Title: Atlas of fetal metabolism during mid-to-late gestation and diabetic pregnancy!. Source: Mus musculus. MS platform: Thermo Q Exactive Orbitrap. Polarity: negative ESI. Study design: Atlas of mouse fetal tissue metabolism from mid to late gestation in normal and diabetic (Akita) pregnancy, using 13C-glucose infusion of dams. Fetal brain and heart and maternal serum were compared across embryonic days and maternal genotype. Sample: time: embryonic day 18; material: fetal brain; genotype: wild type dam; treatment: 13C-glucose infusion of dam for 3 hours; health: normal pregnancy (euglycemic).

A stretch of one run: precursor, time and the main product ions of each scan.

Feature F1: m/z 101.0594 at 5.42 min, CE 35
57.0333 <13>
59.0237 <100>
60.0077 <20>
73.0281 <7>

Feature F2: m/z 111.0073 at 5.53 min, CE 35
50.4618 <9>
51.1192 <10>
51.5385 <10>
67.8073 <10>
68.9942 <100>
84.3396 <12>

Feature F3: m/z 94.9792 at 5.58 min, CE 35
76.9686 <100>
94.9791 <51>

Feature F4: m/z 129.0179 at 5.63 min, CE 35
55.0175 <4>
57.0332 <43>
58.9924 <13>
64.8954 <3>
67.0175 <100>
68.9944 <14>
71.0123 <4>
83.0123 <6>
85.0280 <16>
129.0178 <7>

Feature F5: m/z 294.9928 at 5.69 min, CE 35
78.0546 <4>
83.0125 <23>
84.9765 <4>
111.0075 <100>
120.9757 <60>
129.0181 <25>
138.9862 <100>
144.9948 <19>
155.0145 <95>
166.0520 <6>
188.9854 <51>
189.0014 <10>
232.9924 <43>

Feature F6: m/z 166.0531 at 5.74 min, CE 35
68.9944 <5>
79.9559 <35>
80.9637 <3>
122.9660 <1>
166.0531 <100>

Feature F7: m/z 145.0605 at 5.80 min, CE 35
56.9944 <100>
57.0331 <10>
70.0821 <8>
71.0123 <26>
71.0489 <11>
72.9388 <8>
74.0234 <20>
78.0660 <7>
83.0486 <11>
84.0441 <17>
99.0070 <12>
100.9841 <17>
101.0594 <36>
102.0545 <17>
115.0023 <22>
116.0336 <14>
126.0552 <10>
145.0603 <11>

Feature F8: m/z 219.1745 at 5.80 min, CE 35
219.0910 <2>
219.1402 <1>
219.1747 <100>
219.2192 <1>
219.2492 <1>
219.2725 <1>

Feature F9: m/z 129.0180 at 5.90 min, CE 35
70.0283 <12>
71.0505 <3>
72.0078 <4>
85.0282 <4>
87.0437 <6>
88.0390 <100>
89.0428 <4>
102.0182 <10>
114.0184 <6>

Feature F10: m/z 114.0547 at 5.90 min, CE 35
66.0335 <1>
71.0123 <1>
86.0232 <1>
114.0547 <100>

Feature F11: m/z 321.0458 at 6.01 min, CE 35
58.0381 <74>
71.9810 <63>
87.0873 <60>
87.8956 <59>
106.9117 <62>
112.9864 <100>
142.9969 <79>
169.0967 <78>
208.0088 <73>
259.1041 <92>

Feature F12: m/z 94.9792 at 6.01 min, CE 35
76.9686 <100>
94.9791 <50>

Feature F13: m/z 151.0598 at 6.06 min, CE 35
57.9328 <22>
59.0125 <21>
60.9954 <21>
71.0125 <43>
72.0158 <74>
74.0233 <29>
78.9576 <100>
80.9637 <47>
84.1114 <22>
89.0231 <48>
90.0263 <68>
96.9681 <22>
98.0177 <24>
102.0265 <84>
122.0370 <31>

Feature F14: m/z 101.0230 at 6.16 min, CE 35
56.9944 <100>
57.0331 <3>
59.0122 <2>
60.9917 <63>
71.0124 <4>
73.0281 <4>
99.0414 <6>
101.0230 <2>

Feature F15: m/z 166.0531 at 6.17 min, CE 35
68.9943 <6>
79.9559 <36>
80.9637 <3>
122.0315 <1>
124.0059 <3>
166.0531 <100>

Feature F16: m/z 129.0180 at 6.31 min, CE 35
57.0332 <40>
58.9925 <37>
67.0175 <100>
68.9943 <30>
71.0127 <6>
73.0287 <2>
83.0127 <8>
85.0280 <17>
90.9094 <2>
99.0079 <3>
129.0183 <9>

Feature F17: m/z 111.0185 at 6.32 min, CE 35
55.0175 <8>
71.0124 <7>
83.0124 <100>
83.0482 <3>
84.0160 <3>
111.0186 <79>

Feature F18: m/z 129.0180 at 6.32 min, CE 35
65.0965 <3>
70.0284 <26>
72.9882 <2>
72.9917 <18>
85.0282 <7>
86.0237 <11>
87.0440 <7>
88.0389 <29>
114.0183 <100>

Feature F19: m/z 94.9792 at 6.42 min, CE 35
76.9686 <100>
94.9792 <50>

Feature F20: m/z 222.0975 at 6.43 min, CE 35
57.0332 <9>
59.0125 <10>
59.9839 <13>
60.9917 <100>
71.0124 <13>
73.0281 <39>
83.0124 <3>
86.0598 <2>
87.0073 <6>
101.0230 <33>
130.0496 <11>
166.0529 <2>

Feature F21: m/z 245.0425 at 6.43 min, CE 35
78.9576 <35>
96.9682 <2>
152.9946 <100>
171.0051 <46>
245.0425 <47>

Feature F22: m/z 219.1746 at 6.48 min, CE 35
60.9917 <2>
219.1747 <100>

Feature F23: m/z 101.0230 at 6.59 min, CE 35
56.9944 <100>
57.0331 <2>
60.9917 <49>
71.0128 <2>
101.0231 <3>

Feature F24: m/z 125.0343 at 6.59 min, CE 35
60.5756 <6>
80.7829 <8>
81.0444 <100>
84.9416 <7>
91.2430 <8>
120.7198 <7>
125.0342 <8>

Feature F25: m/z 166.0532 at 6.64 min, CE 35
68.9943 <7>
75.0073 <1>
76.0107 <1>
79.9559 <36>
80.9637 <3>
96.0189 <2>
122.0316 <1>
124.0138 <10>
166.0531 <100>

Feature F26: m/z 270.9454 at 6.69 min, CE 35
78.9175 <100>

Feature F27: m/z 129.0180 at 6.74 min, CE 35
55.0175 <4>
57.0333 <42>
58.9925 <50>
67.0175 <100>
68.9943 <36>
71.0123 <4>
73.0286 <2>
74.0233 <4>
83.0124 <10>
85.0281 <31>
111.0074 <4>
118.9920 <2>
129.0173 <13>

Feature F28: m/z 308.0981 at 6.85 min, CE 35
86.9861 <2>
87.0074 <100>
98.0597 <17>
126.0548 <2>
170.0447 <13>

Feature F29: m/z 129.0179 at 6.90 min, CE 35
57.0333 <20>
59.0126 <18>
67.0174 <29>
71.0124 <36>
74.0231 <57>
85.0280 <72>
87.0437 <100>
87.0549 <55>
112.0390 <29>

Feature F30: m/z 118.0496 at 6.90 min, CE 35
72.0076 <94>
74.0233 <100>
118.0495 <42>

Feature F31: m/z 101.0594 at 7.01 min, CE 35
57.0332 <39>
59.0124 <36>
59.0237 <15>
59.0488 <9>
60.0077 <100>
73.0281 <7>

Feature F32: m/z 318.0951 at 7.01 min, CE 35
60.9917 <24>
78.9575 <46>
96.9681 <9>
122.9837 <4>
124.9995 <35>
152.9945 <26>
167.0102 <4>
171.0051 <100>
181.0258 <5>
182.0575 <12>
197.0209 <25>
226.0478 <9>
256.0952 <3>

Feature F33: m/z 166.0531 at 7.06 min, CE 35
68.9943 <9>
75.0073 <1>
79.9559 <34>
80.9638 <3>
88.0390 <2>
122.0315 <1>
166.0531 <100>

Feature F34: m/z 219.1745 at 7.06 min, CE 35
78.9575 <1>
219.1747 <100>

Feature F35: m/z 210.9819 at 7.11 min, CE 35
78.9575 <100>
97.0016 <22>
138.9791 <36>
162.1076 <23>
165.1437 <24>

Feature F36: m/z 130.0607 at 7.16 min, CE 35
88.0181 <2>
88.0390 <100>

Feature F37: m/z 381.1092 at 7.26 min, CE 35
79.9558 <4>
124.0059 <100>

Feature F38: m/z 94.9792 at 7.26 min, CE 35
76.9686 <100>
94.9791 <50>

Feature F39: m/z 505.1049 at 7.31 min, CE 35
124.0059 <100>

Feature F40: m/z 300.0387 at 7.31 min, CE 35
71.0124 <4>
79.9559 <5>
87.0074 <3>
115.0023 <16>
124.0060 <100>
124.0419 <2>
175.0236 <24>

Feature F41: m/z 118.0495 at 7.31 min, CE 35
59.0125 <11>
71.0124 <9>
72.0077 <93>
72.9917 <4>
74.0233 <100>
86.0234 <2>
89.0415 <2>
118.0496 <43>

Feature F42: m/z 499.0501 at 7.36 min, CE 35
124.0059 <100>

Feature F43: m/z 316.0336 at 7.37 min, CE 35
79.9559 <4>
124.0060 <100>

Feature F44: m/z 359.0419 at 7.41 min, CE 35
61.0088 <4>
83.0124 <13>
85.0282 <4>
95.0124 <20>
111.0074 <6>
113.0231 <6>
115.0023 <7>
139.0023 <24>
139.0186 <5>
157.0130 <6>
175.0236 <17>
201.0201 <100>
219.0309 <4>
359.0422 <4>

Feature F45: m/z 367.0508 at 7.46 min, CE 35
57.0332 <6>
59.0124 <5>
71.0124 <19>
83.0123 <3>
85.0281 <6>
87.0073 <49>
89.0230 <5>
101.0230 <11>
111.0073 <4>
115.0023 <67>
129.0179 <14>
147.0285 <5>
175.0235 <100>
191.0187 <2>

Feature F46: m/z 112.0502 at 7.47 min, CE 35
68.9943 <1>
69.0080 <1>
72.9917 <1>
79.9560 <3>
84.0157 <1>
85.0282 <2>
96.0189 <3>
97.0268 <2>
110.0347 <1>
112.0503 <100>

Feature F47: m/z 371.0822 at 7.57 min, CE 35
59.0123 <3>
71.0125 <9>
75.0073 <17>
87.0074 <7>
89.0231 <2>
99.0073 <6>
115.0023 <29>
129.0179 <20>
159.0287 <14>
175.0236 <45>
177.0392 <4>
195.0499 <100>

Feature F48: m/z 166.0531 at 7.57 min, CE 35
68.9943 <14>
79.9559 <35>
79.9762 <1>
80.9637 <4>
122.0316 <3>
126.0015 <1>
127.0497 <1>
150.0158 <1>
166.0531 <100>

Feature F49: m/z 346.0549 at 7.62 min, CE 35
78.9576 <100>
96.9682 <37>
134.0457 <14>
138.9788 <2>
150.9789 <5>
192.9895 <2>
211.0004 <3>
346.0549 <4>

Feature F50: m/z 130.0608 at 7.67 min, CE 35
70.0284 <4>
88.0390 <100>
89.0423 <2>
95.0236 <3>
113.0342 <9>
114.0183 <13>

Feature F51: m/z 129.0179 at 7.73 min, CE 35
57.0332 <14>
58.9925 <19>
67.0175 <33>
68.9943 <17>
83.0124 <3>
85.0282 <7>
88.0390 <100>
88.0622 <2>
111.0073 <2>
129.0178 <3>
